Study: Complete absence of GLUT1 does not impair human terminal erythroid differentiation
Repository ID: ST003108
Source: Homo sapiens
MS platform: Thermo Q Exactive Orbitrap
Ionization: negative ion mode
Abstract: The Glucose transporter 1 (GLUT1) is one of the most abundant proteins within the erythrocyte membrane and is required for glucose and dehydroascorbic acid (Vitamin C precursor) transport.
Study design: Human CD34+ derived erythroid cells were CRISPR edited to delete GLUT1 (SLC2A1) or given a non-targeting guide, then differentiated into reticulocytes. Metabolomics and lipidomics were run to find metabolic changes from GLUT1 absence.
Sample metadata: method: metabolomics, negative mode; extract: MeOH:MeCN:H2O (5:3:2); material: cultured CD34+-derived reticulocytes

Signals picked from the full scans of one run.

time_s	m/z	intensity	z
17	206.9282	1.6e3	-
17	139.9093	1.3e3	-
17	138.0547	1.0e3	-
17	115.0750	1.8e4	1
17	134.9718	1.3e4	-
17	91.0205	1.1e4	-
17	99.9242	5.6e3	-
17	122.0233	5.5e3	-
17	118.9313	2.9e3	-
17	99.0072	2.2e3	-
17	194.9878	2.0e3	-
17	683.1723	1.9e3	-
17	178.8579	1.5e3	-
17	158.0811	1.5e3	-
17	326.9086	1.5e3	-
17	198.9180	1.5e3	-
17	206.8501	1.4e3	-
17	141.0697	1.4e3	-
17	508.1217	1.2e3	-
17	167.0190	1.1e3	-
17	416.8994	1.1e3	-
18	88.0025	1.7e3	-
18	144.0654	1.3e3	-
18	210.9583	1.2e3	-
18	163.0219	1.2e3	-
18	246.9296	1.3e3	-
19	154.0862	1.3e3	-
19	320.8617	1.2e3	-
19	523.0812	1.2e3	-
19	170.0448	9.5e2	-
19	156.9957	1.4e3	-
19	288.8877	1.3e3	-
19	71.0485	1.2e3	-
19	304.9399	1.2e3	-
19	127.0499	1.1e3	-
20	150.8884	9.2e3	-
20	286.9161	1.5e3	-
20	161.0115	1.3e3	-
20	118.9254	5.3e3	-
20	120.8954	2.2e3	-
